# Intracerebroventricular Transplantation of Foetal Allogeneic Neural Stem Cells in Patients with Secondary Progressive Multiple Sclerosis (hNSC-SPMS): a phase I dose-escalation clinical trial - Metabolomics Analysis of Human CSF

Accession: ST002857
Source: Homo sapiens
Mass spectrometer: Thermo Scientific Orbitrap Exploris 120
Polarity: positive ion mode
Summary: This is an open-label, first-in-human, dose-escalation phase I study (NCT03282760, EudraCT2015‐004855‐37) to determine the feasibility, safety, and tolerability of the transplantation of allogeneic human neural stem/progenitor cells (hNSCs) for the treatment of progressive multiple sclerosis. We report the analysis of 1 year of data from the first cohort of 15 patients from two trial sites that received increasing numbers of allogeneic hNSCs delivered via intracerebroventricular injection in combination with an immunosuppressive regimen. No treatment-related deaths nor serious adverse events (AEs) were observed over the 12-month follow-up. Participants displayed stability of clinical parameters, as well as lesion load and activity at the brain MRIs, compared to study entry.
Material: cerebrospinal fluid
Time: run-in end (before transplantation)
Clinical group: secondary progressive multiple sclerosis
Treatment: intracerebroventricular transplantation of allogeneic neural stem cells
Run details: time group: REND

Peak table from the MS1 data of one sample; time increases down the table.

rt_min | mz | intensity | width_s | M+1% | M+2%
1.89 | 95.502 | 7.7e4 | 4 | - | -
1.89 | 159.113 | 4.6e4 | 4 | - | -
1.90 | 581.351 | 4.7e5 | 1 | - | -
1.90 | 532.370 | 3.7e5 | 1 | - | -
1.90 | 273.167 | 3.6e5 | 1 | - | -
1.90 | 537.325 | 3.4e5 | 1 | - | -
1.90 | 559.132 | 3.3e5 | 14 | - | -
1.90 | 287.889 | 2.6e5 | 7 | - | -
1.90 | 111.519 | 1.8e5 | 10 | - | -
1.90 | 859.726 | 1.5e5 | 2 | - | -
1.90 | 114.964 | 1.5e5 | 8 | - | -
1.90 | 94.502 | 1.4e5 | 2 | - | -
1.90 | 114.066 | 1.3e5 | 16 | - | -
1.90 | 318.887 | 1.3e5 | 7 | - | -
1.90 | 267.195 | 9.9e4 | 10 | - | -
1.90 | 863.104 | 9.6e4 | 2 | - | -
1.90 | 136.062 | 9.1e4 | 13 | - | -
1.90 | 344.215 | 7.9e4 | 13 | - | -
1.90 | 146.081 | 7.6e4 | 8 | - | -
1.90 | 171.985 | 6.8e4 | 4 | - | -
1.90 | 311.221 | 6.1e4 | 16 | - | -
1.90 | 300.262 | 5.4e4 | 2 | - | -
1.90 | 576.396 | 5.1e5 | 1 | - | -
1.90 | 620.422 | 4.8e5 | 1 | - | -
1.90 | 212.047 | 4.6e5 | 1 | - | -
1.90 | 625.377 | 4.4e5 | 1 | - | -
1.90 | 142.510 | 4.3e5 | 1 | - | -
1.90 | 664.448 | 4.2e5 | 1 | - | -
1.90 | 431.771 | 4.1e5 | 1 | - | -
1.90 | 387.745 | 3.9e5 | 1 | - | -
1.90 | 669.404 | 3.7e5 | 1 | - | -
1.90 | 409.758 | 3.6e5 | 1 | - | -
1.90 | 708.475 | 3.2e5 | 1 | - | -
1.90 | 407.280 | 3.1e5 | 1 | - | -
1.90 | 368.209 | 2.4e5 | 1 | - | -
1.90 | 376.754 | 1.8e5 | 1 | - | -
1.90 | 269.138 | 1.2e5 | 74 | - | -
1.90 | 153.993 | 1.1e5 | 7 | - | -
1.90 | 196.017 | 8.4e4 | 9 | - | -
1.90 | 183.021 | 7.4e4 | 8 | - | -
1.90 | 285.243 | 7.0e4 | 5 | - | -
1.90 | 127.075 | 6.7e4 | 4 | - | -
1.90 | 369.352 | 6.1e4 | 2 | - | -
1.90 | 166.086 | 5.7e4 | 2 | - | -
1.90 | 213.112 | 4.8e4 | 3 | - | -
1.91 | 137.133 | 2.6e5 | 1 | - | -
1.91 | 153.127 | 2.3e5 | 1 | - | -
1.91 | 175.034 | 1.6e5 | 2 | - | -
1.91 | 273.097 | 1.4e5 | 83 | - | -
1.91 | 259.154 | 8.9e4 | 12 | - | -
1.91 | 137.988 | 8.9e4 | 9 | - | -
1.91 | 175.090 | 7.3e4 | 8 | - | -
1.91 | 116.015 | 6.6e4 | 6 | - | -
1.91 | 201.112 | 6.0e4 | 4 | - | -
1.91 | 130.050 | 5.8e4 | 9 | - | -
1.91 | 110.519 | 4.6e5 | 9 | - | -
1.91 | 441.246 | 3.5e5 | 1 | 20 | -
1.91 | 445.278 | 9.4e4 | 1 | - | -
1.92 | 554.176 | 3.3e5 | 16 | - | -
1.92 | 103.508 | 1.3e5 | 6 | - | -
1.92 | 239.162 | 1.2e5 | 2 | - | -
1.92 | 327.216 | 1.1e5 | 1 | - | -
1.92 | 283.189 | 9.2e4 | 4 | - | -
1.92 | 285.205 | 7.2e4 | 4 | - | -
1.92 | 139.041 | 6.7e4 | 5 | - | -
1.92 | 293.136 | 5.2e4 | 1 | - | -
1.92 | 265.960 | 3.8e5 | 1 | - | -
1.92 | 630.192 | 1.6e5 | 14 | - | -
1.92 | 520.139 | 1.3e5 | 29 | - | -
1.92 | 84.081 | 1.0e5 | 12 | - | -
1.92 | 556.173 | 9.5e4 | 15 | - | -
1.92 | 383.204 | 9.3e4 | 15 | - | -
1.92 | 174.029 | 6.4e4 | 8 | - | -
1.92 | 100.014 | 5.7e4 | 3 | - | -
1.93 | 438.779 | 3.3e5 | 1 | - | -
1.93 | 153.055 | 2.8e5 | 1 | - | -
1.93 | 436.301 | 2.5e5 | 1 | - | -
1.93 | 267.157 | 2.3e5 | 2 | - | -
1.93 | 629.196 | 2.2e5 | 12 | - | -
1.93 | 367.209 | 2.1e5 | 2 | - | -
1.93 | 427.788 | 1.9e5 | 1 | - | -
1.93 | 504.818 | 1.5e5 | 1 | - | -
1.93 | 207.018 | 1.4e5 | 11 | - | -
1.93 | 397.261 | 1.3e5 | 1 | - | -
1.93 | 127.112 | 1.2e5 | 3 | - | -
1.93 | 227.164 | 9.7e4 | 3 | - | -
1.93 | 145.122 | 7.5e4 | 3 | - | -
1.93 | 416.766 | 4.0e5 | 1 | - | -
1.93 | 394.752 | 3.6e5 | 1 | - | -
1.93 | 345.227 | 3.3e5 | 1 | - | -
1.93 | 634.438 | 2.7e5 | 1 | - | -
1.93 | 722.490 | 2.5e5 | 1 | - | -
1.93 | 337.999 | 2.0e5 | 2 | - | -
1.93 | 414.288 | 2.0e5 | 1 | - | -
1.93 | 683.419 | 1.8e5 | 1 | - | -
1.93 | 132.531 | 1.4e5 | 6 | - | -
1.93 | 225.043 | 1.2e5 | 3 | - | -
1.93 | 364.960 | 1.1e5 | 2 | - | -
1.93 | 195.138 | 6.0e4 | 6 | - | -
1.93 | 157.086 | 5.8e4 | 3 | - | -
1.93 | 323.147 | 5.5e4 | 4 | - | -
1.93 | 165.091 | 5.2e4 | 2 | - | -
1.93 | 109.522 | 6.0e5 | 11 | - | -
1.93 | 258.126 | 4.6e5 | 1 | - | -
1.93 | 111.522 | 4.1e5 | 10 | - | -
1.93 | 186.981 | 2.5e5 | 4 | - | -
1.93 | 678.464 | 2.4e5 | 1 | - | -
1.93 | 639.393 | 2.1e5 | 1 | - | -
1.93 | 590.412 | 2.1e5 | 1 | - | -
1.93 | 183.986 | 2.0e5 | 2 | 41 | -
1.93 | 199.169 | 2.0e5 | 2 | - | -
1.93 | 595.367 | 1.9e5 | 1 | - | -
1.93 | 135.003 | 1.9e5 | 1 | - | -
1.93 | 200.000 | 1.8e5 | 2 | - | -
1.93 | 209.946 | 1.6e5 | 1 | - | -
1.93 | 546.385 | 1.4e5 | 1 | - | -
1.93 | 160.964 | 9.6e4 | 2 | - | -
1.93 | 521.136 | 8.9e4 | 16 | - | -
1.93 | 213.983 | 7.8e4 | 4 | - | -
1.94 | 168.055 | 8.1e5 | 1 | - | -
1.94 | 177.040 | 8.0e5 | 1 | - | -
1.94 | 150.044 | 6.6e5 | 1 | - | -
1.94 | 180.990 | 6.1e5 | 1 | - | -
1.94 | 223.988 | 4.4e5 | 18 | - | -
1.94 | 169.035 | 4.3e5 | 1 | - | -
1.94 | 633.151 | 3.8e5 | 12 | 54 | 32
1.94 | 90.977 | 3.7e5 | 1 | - | -
1.94 | 272.258 | 3.5e5 | 1 | - | -
1.94 | 519.139 | 3.4e5 | 86 | - | -
1.94 | 131.534 | 3.3e5 | 11 | - | -
1.94 | 191.071 | 3.0e5 | 1 | - | -
1.94 | 192.068 | 2.9e5 | 1 | - | -
1.94 | 302.020 | 2.8e5 | 1 | - | -
1.94 | 139.963 | 2.7e5 | 1 | - | -
1.94 | 192.051 | 2.6e5 | 1 | - | -
1.94 | 138.995 | 2.5e5 | 1 | - | -
1.94 | 195.993 | 2.5e5 | 11 | - | -
1.94 | 201.991 | 2.4e5 | 1 | - | -
1.94 | 151.024 | 2.4e5 | 1 | - | -
1.94 | 181.988 | 2.3e5 | 1 | - | -
1.94 | 91.505 | 2.0e5 | 11 | - | -
1.94 | 207.087 | 2.0e5 | 1 | - | -
1.94 | 139.988 | 1.8e5 | 11 | - | -
1.94 | 174.040 | 1.5e5 | 1 | - | -
1.94 | 783.187 | 1.5e5 | 3 | - | -
1.94 | 283.030 | 1.4e5 | 1 | - | -
1.94 | 200.996 | 1.3e5 | 7 | - | -
1.94 | 140.962 | 1.3e5 | 2 | - | -
1.94 | 520.340 | 1.2e5 | 4 | - | -
1.94 | 142.959 | 9.9e4 | 2 | - | -
1.94 | 224.012 | 8.8e4 | 2 | - | -
1.94 | 107.518 | 7.8e4 | 7 | - | -
1.94 | 187.097 | 5.5e4 | 3 | - | -
1.94 | 130.533 | 6.7e5 | 12 | - | -
1.94 | 119.014 | 2.3e5 | 11 | - | -
1.94 | 781.188 | 1.9e5 | 16 | - | -
1.94 | 155.991 | 1.4e5 | 15 | - | -
1.94 | 741.196 | 6.4e4 | 17 | - | -
1.94 | 76.039 | 5.4e4 | 3 | - | -
1.94 | 153.091 | 5.1e4 | 4 | - | -
1.95 | 279.120 | 1.9e5 | 2 | - | -
1.95 | 331.209 | 1.8e5 | 1 | - | -
1.95 | 119.523 | 1.6e5 | 9 | - | -
1.95 | 779.231 | 8.7e4 | 10 | - | -
1.95 | 707.170 | 7.7e4 | 11 | - | -
1.95 | 131.035 | 7.5e4 | 4 | - | -
1.95 | 338.342 | 7.3e4 | 16 | - | -
1.95 | 209.013 | 6.6e4 | 4 | - | -
1.95 | 130.086 | 6.3e4 | 1 | - | -
1.95 | 298.246 | 4.9e4 | 3 | - | -
1.95 | 628.195 | 4.8e5 | 12 | - | -
1.95 | 152.995 | 3.7e5 | 10 | - | -
1.95 | 467.800 | 3.0e5 | 1 | 47 | -
1.95 | 489.813 | 2.2e5 | 1 | - | -
1.95 | 433.298 | 2.0e5 | 9 | - | -
1.95 | 777.233 | 1.9e5 | 11 | - | -
1.95 | 107.071 | 1.9e5 | 2 | - | -
1.95 | 349.259 | 1.5e5 | 2 | - | -
1.95 | 371.241 | 1.2e5 | 2 | - | -
1.95 | 129.543 | 1.1e5 | 1 | - | -
1.95 | 111.023 | 1.1e5 | 5 | - | -
1.95 | 202.016 | 1.1e5 | 1 | - | -
1.95 | 500.835 | 1.1e5 | 1 | - | -
1.95 | 531.362 | 1.0e5 | 1 | - | -
1.95 | 465.824 | 1.0e5 | 1 | - | -
1.95 | 427.221 | 7.3e4 | 12 | - | -
1.95 | 165.991 | 6.8e4 | 5 | - | -
1.95 | 243.196 | 6.5e4 | 3 | - | -
1.95 | 251.125 | 5.9e4 | 4 | - | -
1.96 | 423.774 | 3.9e5 | 1 | 33 | -
1.96 | 445.787 | 3.0e5 | 1 | 54 | -
1.96 | 443.309 | 2.3e5 | 1 | - | -
1.96 | 421.296 | 2.1e5 | 1 | - | -
1.96 | 470.277 | 1.8e5 | 1 | - | -
1.96 | 426.251 | 1.5e5 | 1 | - | -
1.96 | 163.991 | 9.7e4 | 14 | - | -
1.96 | 171.102 | 8.1e4 | 5 | - | -
1.96 | 197.117 | 5.9e4 | 4 | - | -
1.96 | 187.126 | 5.7e4 | 3 | - | -
1.96 | 157.013 | 5.4e4 | 2 | - | -
